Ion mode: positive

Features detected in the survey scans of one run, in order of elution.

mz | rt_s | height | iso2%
140.999 | 726 | 1.9e1 | -
101.511 | 726 | 8.1e0 | -
169.982 | 726 | 7.1e0 | -
164.001 | 726 | 5.3e0 | -
110.020 | 726 | 3.9e1 | -
158.965 | 726 | 3.6e1 | -
156.988 | 727 | 1.1e1 | -
441.358 | 727 | 1.1e1 | -
438.375 | 727 | 6.3e0 | -
277.185 | 727 | 3.8e1 | -
124.963 | 727 | 6.1e0 | -
145.958 | 728 | 2.1e1 | -
142.960 | 728 | 9.1e0 | -
485.395 | 728 | 7.2e0 | -
128.958 | 729 | 2.1e1 | -
102.010 | 729 | 7.1e0 | -
184.991 | 729 | 3.8e1 | -
100.014 | 729 | 1.5e1 | -
579.289 | 730 | 1.7e1 | -
223.993 | 730 | 1.3e1 | -
178.999 | 730 | 8.1e0 | -
102.133 | 730 | 6.1e0 | -
125.965 | 730 | 1.1e1 | -
128.954 | 731 | 2.3e1 | -
185.991 | 731 | 9.1e0 | -
523.358 | 732 | 3.4e1 | -
144.989 | 732 | 9.1e0 | -
454.298 | 733 | 3.5e1 | -
579.299 | 733 | 1.8e1 | -
111.983 | 733 | 1.2e1 | -
117.961 | 734 | 1.4e1 | -
158.010 | 734 | 1.2e1 | -
112.957 | 734 | 1.1e1 | -
327.252 | 734 | 1.0e1 | -
109.518 | 734 | 6.1e0 | -
130.971 | 735 | 1.7e1 | -
137.968 | 735 | 1.1e1 | -
182.195 | 735 | 6.1e0 | -
102.509 | 735 | 6.1e0 | -
102.130 | 735 | 5.6e0 | -
102.028 | 735 | 5.1e0 | -
101.511 | 736 | 1.3e1 | -
179.003 | 736 | 7.9e0 | -
158.965 | 737 | 4.7e1 | -
182.971 | 737 | 3.1e1 | -
243.896 | 737 | 1.8e1 | -
161.977 | 737 | 6.1e0 | -
108.963 | 737 | 6.1e0 | -
137.973 | 738 | 1.4e1 | -
114.076 | 738 | 6.1e0 | -
186.975 | 739 | 2.7e1 | -
117.965 | 739 | 1.9e1 | -
100.013 | 740 | 1.5e1 | -
140.996 | 740 | 2.6e1 | -
128.955 | 740 | 2.1e1 | -
142.998 | 740 | 1.3e1 | -
178.989 | 741 | 7.1e0 | -
158.965 | 742 | 3.2e1 | -
149.960 | 742 | 6.8e0 | -
261.227 | 742 | 5.4e0 | -
111.522 | 742 | 4.1e1 | -
101.067 | 743 | 1.5e1 | -
102.093 | 743 | 1.0e1 | -
512.420 | 743 | 1.0e1 | -
158.003 | 744 | 1.2e1 | -
284.914 | 744 | 1.0e1 | -
144.994 | 744 | 7.1e0 | -
158.968 | 745 | 3.5e1 | -
433.216 | 745 | 6.1e0 | -
153.961 | 745 | 8.5e0 | -
480.325 | 746 | 6.1e0 | -
141.000 | 747 | 2.5e1 | -
109.967 | 747 | 6.1e0 | -
110.516 | 748 | 5.1e0 | -
282.923 | 748 | 5.1e0 | -
155.002 | 748 | 1.8e1 | -
101.076 | 748 | 1.7e1 | -
102.510 | 748 | 7.1e0 | -
108.963 | 749 | 8.1e0 | -
415.246 | 749 | 6.7e0 | -
102.090 | 750 | 1.2e1 | -
138.976 | 750 | 9.1e0 | -
340.365 | 750 | 7.1e0 | -
282.227 | 750 | 5.1e0 | -
143.967 | 750 | 3.1e1 | -
140.996 | 751 | 2.5e1 | -
142.990 | 751 | 1.8e1 | -
163.980 | 751 | 1.0e1 | -
102.096 | 751 | 9.1e0 | -
137.971 | 751 | 1.1e1 | -
149.027 | 752 | 4.0e1 | -
313.910 | 753 | 9.1e0 | -
114.018 | 753 | 8.1e0 | -
126.966 | 753 | 6.1e0 | -
182.974 | 754 | 3.4e1 | -
112.519 | 754 | 3.1e1 | -
115.964 | 754 | 2.7e1 | -
512.433 | 754 | 1.5e1 | -
140.962 | 754 | 1.4e1 | -
100.014 | 755 | 2.0e1 | -
108.959 | 755 | 5.2e0 | -
124.961 | 755 | 1.0e1 | -
125.970 | 756 | 1.0e1 | -
101.008 | 756 | 8.1e0 | -
102.128 | 756 | 6.1e0 | -
113.521 | 756 | 5.1e0 | -
115.967 | 756 | 2.8e1 | -
473.348 | 756 | 1.3e1 | -
159.975 | 756 | 1.0e1 | -
523.363 | 756 | 8.1e0 | -
102.034 | 757 | 7.1e0 | -
137.967 | 758 | 1.6e1 | -
223.989 | 758 | 1.5e1 | -
158.002 | 758 | 1.5e1 | -
279.161 | 758 | 9.0e0 | -
130.972 | 759 | 9.2e0 | -
149.031 | 761 | 2.1e1 | -
101.967 | 761 | 8.1e0 | -
335.269 | 761 | 8.1e0 | -
117.965 | 761 | 8.1e0 | -
128.959 | 762 | 1.0e1 | -
101.012 | 762 | 9.1e0 | -
101.511 | 763 | 1.2e1 | -
108.968 | 763 | 1.0e1 | -
125.976 | 763 | 9.1e0 | -
114.078 | 763 | 7.1e0 | -
143.966 | 763 | 4.6e1 | -
110.020 | 763 | 3.2e1 | -
468.394 | 763 | 1.3e1 | -
130.970 | 763 | 1.2e1 | -
188.975 | 763 | 5.1e0 | -
100.016 | 764 | 2.0e1 | -
137.969 | 764 | 1.3e1 | -
424.372 | 764 | 1.1e1 | -
184.993 | 764 | 3.6e1 | -
556.450 | 764 | 6.1e0 | -
165.987 | 765 | 1.5e1 | -
112.960 | 765 | 1.2e1 | -
429.324 | 765 | 2.3e1 | -
112.521 | 765 | 2.0e1 | -
313.909 | 766 | 1.1e1 | -
109.021 | 766 | 6.1e0 | -
171.150 | 766 | 5.1e0 | -
185.990 | 766 | 8.1e0 | -
146.980 | 766 | 6.1e0 | -
117.962 | 767 | 1.6e1 | -
165.991 | 767 | 1.3e1 | -
101.073 | 767 | 1.3e1 | -
156.999 | 767 | 8.1e0 | -
241.892 | 767 | 2.9e1 | -
243.892 | 768 | 2.4e1 | -
223.998 | 768 | 1.6e1 | -
114.018 | 768 | 8.6e0 | -
112.517 | 768 | 2.0e1 | -
166.989 | 769 | 5.1e0 | -
394.374 | 770 | 7.1e0 | -
140.996 | 770 | 2.8e1 | -
102.129 | 771 | 7.1e0 | -
512.406 | 772 | 5.1e0 | -
143.963 | 772 | 4.8e1 | -
178.990 | 772 | 9.0e0 | -
165.991 | 773 | 1.6e1 | -
154.973 | 773 | 1.5e1 | -
137.966 | 773 | 1.3e1 | -
286.907 | 773 | 6.1e0 | -
145.959 | 774 | 2.5e1 | -
125.967 | 774 | 1.0e1 | -
244.900 | 774 | 7.5e0 | -
102.092 | 774 | 1.1e1 | -
186.975 | 775 | 3.4e1 | -
166.994 | 775 | 5.1e0 | -
243.889 | 776 | 2.7e1 | -
100.013 | 776 | 1.8e1 | -
313.910 | 776 | 6.1e0 | -
146.984 | 776 | 8.1e0 | -
385.295 | 777 | 1.5e1 | -
201.009 | 777 | 1.1e1 | -
112.965 | 777 | 1.0e1 | -
156.999 | 778 | 8.1e0 | -
185.992 | 778 | 8.1e0 | -
509.306 | 779 | 3.1e1 | -
145.957 | 779 | 1.9e1 | -
429.338 | 779 | 1.1e1 | -
678.456 | 779 | 6.1e0 | -
182.201 | 779 | 5.1e0 | -
117.966 | 780 | 1.5e1 | -
144.987 | 780 | 8.1e0 | -
155.977 | 780 | 5.4e0 | -
408.357 | 780 | 8.1e0 | -
112.971 | 780 | 7.1e0 | -
158.967 | 781 | 3.0e1 | -
140.997 | 781 | 2.8e1 | -
161.979 | 781 | 6.1e0 | -
491.284 | 782 | 1.3e1 | -
146.981 | 782 | 1.0e1 | -
319.287 | 782 | 8.1e0 | -
100.956 | 784 | 8.1e0 | -
128.956 | 784 | 1.7e1 | -
130.972 | 784 | 1.1e1 | -
114.015 | 784 | 9.1e0 | -
185.991 | 785 | 7.1e0 | -
112.211 | 785 | 5.1e0 | -
143.967 | 785 | 4.6e1 | -
101.507 | 785 | 1.1e1 | -
154.984 | 786 | 2.0e1 | -
196.000 | 786 | 7.1e0 | -
158.965 | 786 | 2.4e1 | -
144.985 | 786 | 1.4e1 | -
125.969 | 786 | 1.3e1 | -
178.998 | 786 | 1.0e1 | -
149.990 | 786 | 9.1e0 | -
102.510 | 787 | 7.1e0 | -
112.211 | 788 | 5.1e0 | -
101.012 | 788 | 1.3e1 | -
245.884 | 788 | 1.3e1 | -
101.511 | 788 | 1.1e1 | -
115.969 | 789 | 2.6e1 | -
101.072 | 789 | 1.6e1 | -
158.006 | 789 | 8.1e0 | -
149.021 | 789 | 6.1e0 | -
112.519 | 790 | 2.6e1 | -
128.956 | 790 | 1.6e1 | -
145.961 | 791 | 2.5e1 | -
140.997 | 792 | 2.6e1 | -
155.001 | 792 | 1.0e1 | -
241.889 | 792 | 2.9e1 | -
100.953 | 792 | 5.1e0 | -
223.992 | 793 | 2.2e1 | -
117.962 | 793 | 1.2e1 | -
213.889 | 793 | 6.1e0 | -
109.522 | 793 | 6.1e0 | -
100.012 | 793 | 2.1e1 | -
149.031 | 793 | 8.1e0 | -
457.238 | 793 | 7.1e0 | -
146.991 | 793 | 7.1e0 | -
130.966 | 794 | 8.4e0 | -
526.430 | 794 | 8.1e0 | -
124.958 | 794 | 5.1e0 | -
243.889 | 794 | 3.2e1 | -
435.255 | 794 | 1.8e1 | -
101.006 | 794 | 1.0e1 | -
113.965 | 795 | 2.9e1 | -
263.245 | 795 | 9.1e0 | -
101.965 | 795 | 8.7e0 | -
137.968 | 796 | 1.1e1 | -
100.961 | 796 | 5.1e0 | -
138.979 | 797 | 1.5e1 | -
457.249 | 797 | 7.7e0 | -
284.913 | 797 | 1.2e1 | -
128.954 | 797 | 1.1e1 | -
286.917 | 797 | 6.1e0 | -
149.026 | 798 | 8.1e0 | -
244.880 | 798 | 7.1e0 | -
114.080 | 798 | 5.7e0 | -
112.518 | 798 | 2.5e1 | -
108.965 | 799 | 5.8e0 | -
102.090 | 800 | 5.2e0 | -
491.180 | 800 | 1.2e1 | -
101.011 | 800 | 1.0e1 | -
110.963 | 800 | 7.1e0 | -
112.955 | 800 | 7.1e0 | -
291.888 | 801 | 5.1e0 | -
100.970 | 801 | 5.1e0 | -
182.968 | 801 | 3.9e1 | -
313.908 | 801 | 1.5e1 | -
111.981 | 801 | 9.3e0 | -
417.244 | 802 | 1.8e1 | -
156.995 | 802 | 9.4e0 | -
101.507 | 802 | 9.1e0 | -
108.019 | 802 | 5.1e0 | -
165.992 | 803 | 1.5e1 | -
137.966 | 803 | 9.1e0 | -
244.893 | 803 | 6.1e0 | -
138.988 | 804 | 1.2e1 | -
160.984 | 804 | 6.1e0 | -
243.888 | 805 | 3.8e1 | -
142.994 | 805 | 2.2e1 | -
144.985 | 805 | 1.5e1 | -
178.994 | 806 | 9.5e0 | -
110.521 | 806 | 6.7e0 | -
101.012 | 806 | 1.1e1 | -
313.913 | 806 | 1.0e1 | -
114.083 | 806 | 5.8e0 | -
182.967 | 807 | 3.9e1 | -
113.968 | 807 | 2.9e1 | -
186.981 | 807 | 2.9e1 | -
125.970 | 807 | 1.1e1 | -
158.965 | 809 | 2.5e1 | -
142.992 | 810 | 1.7e1 | -
101.507 | 810 | 1.4e1 | -
144.990 | 810 | 1.1e1 | -
114.015 | 810 | 1.1e1 | -
100.958 | 810 | 1.0e1 | -
256.920 | 810 | 1.5e1 | -
128.954 | 810 | 1.3e1 | -
101.963 | 810 | 1.0e1 | -
178.997 | 810 | 8.1e0 | -
225.002 | 810 | 6.2e0 | -
108.019 | 810 | 5.1e0 | -
182.972 | 811 | 3.2e1 | -
100.013 | 811 | 2.0e1 | -
185.992 | 811 | 1.2e1 | -
140.962 | 811 | 1.1e1 | -
113.522 | 811 | 8.1e0 | -
145.957 | 811 | 2.1e1 | -
284.914 | 811 | 1.9e1 | -
570.469 | 811 | 9.1e0 | -
141.962 | 812 | 4.7e1 | -
155.005 | 812 | 7.1e0 | -
140.995 | 813 | 3.6e1 | -
243.887 | 813 | 2.7e1 | -
186.981 | 815 | 2.5e1 | -
154.974 | 815 | 1.9e1 | -
165.995 | 815 | 1.7e1 | -
509.289 | 815 | 8.1e0 | -
526.440 | 815 | 5.1e0 | -
101.073 | 816 | 2.0e1 | -
270.607 | 816 | 1.6e1 | -
291.619 | 816 | 1.5e1 | -
114.018 | 816 | 9.1e0 | -
537.193 | 817 | 2.9e1 | -
751.510 | 817 | 5.1e0 | -
115.966 | 818 | 2.3e1 | -
128.957 | 818 | 7.1e0 | -
295.889 | 818 | 6.1e0 | -
112.520 | 818 | 3.4e1 | -
117.966 | 818 | 1.3e1 | -
506.266 | 819 | 2.0e1 | -
536.180 | 819 | 1.9e1 | -
291.119 | 819 | 1.4e1 | -
102.093 | 819 | 7.1e0 | -
604.566 | 819 | 6.1e0 | -
541.196 | 819 | 4.0e1 | -
291.114 | 819 | 1.1e1 | -
965.540 | 820 | 3.7e1 | -
491.272 | 820 | 1.3e1 | -
511.729 | 820 | 7.1e0 | -
641.135 | 820 | 1.1e1 | -
101.511 | 820 | 1.0e1 | -
113.017 | 821 | 3.3e1 | -
115.967 | 821 | 3.2e1 | -
839.586 | 821 | 6.1e0 | -
965.531 | 822 | 2.6e1 | -
245.883 | 822 | 2.1e1 | -
473.247 | 822 | 9.1e0 | -
144.986 | 822 | 9.1e0 | -
466.272 | 822 | 4.6e1 | -
640.132 | 822 | 1.3e1 | -
182.197 | 822 | 5.5e0 | -
291.110 | 823 | 7.3e0 | -
578.596 | 823 | 6.1e0 | -
101.010 | 823 | 1.7e1 | -
300.979 | 823 | 1.6e1 | -
156.999 | 823 | 1.4e1 | -
290.615 | 824 | 2.8e1 | -
154.972 | 824 | 1.3e1 | -
540.197 | 824 | 2.3e1 | -
271.095 | 824 | 2.2e1 | -
537.199 | 824 | 2.2e1 | -
158.966 | 824 | 1.5e1 | -
1021.466 | 824 | 6.1e0 | -
125.966 | 825 | 1.0e1 | -
620.605 | 825 | 6.1e0 | -
578.189 | 825 | 2.3e1 | -
448.268 | 825 | 1.9e1 | -
100.958 | 825 | 5.1e0 | -
284.914 | 826 | 1.8e1 | -
790.596 | 826 | 1.4e1 | -
584.473 | 826 | 1.0e1 | -
182.970 | 827 | 3.5e1 | -
536.188 | 828 | 1.5e1 | -
536.218 | 828 | 7.1e0 | -
839.557 | 828 | 6.1e0 | -
293.887 | 829 | 5.6e0 | -
186.981 | 830 | 3.1e1 | -
223.987 | 830 | 2.1e1 | -
707.517 | 830 | 8.6e0 | -
109.518 | 830 | 8.3e0 | -
407.339 | 830 | 5.1e0 | -
618.585 | 831 | 9.1e0 | -
562.523 | 831 | 6.1e0 | -
578.196 | 831 | 1.0e1 | -
300.980 | 831 | 6.1e0 | -
284.919 | 832 | 1.9e1 | -
241.892 | 832 | 2.6e1 | -
158.967 | 833 | 1.3e1 | -
478.446 | 833 | 6.1e0 | -
548.512 | 833 | 6.1e0 | -
186.984 | 834 | 2.5e1 | -
113.968 | 834 | 2.4e1 | -
114.020 | 834 | 8.1e0 | -
178.997 | 834 | 7.3e0 | -
112.521 | 835 | 2.9e1 | -
145.957 | 835 | 2.8e1 | -
270.104 | 835 | 1.5e1 | -
101.070 | 835 | 1.8e1 | -
117.962 | 835 | 1.1e1 | -
171.147 | 835 | 6.1e0 | -
138.983 | 836 | 1.3e1 | -
102.097 | 836 | 1.1e1 | -
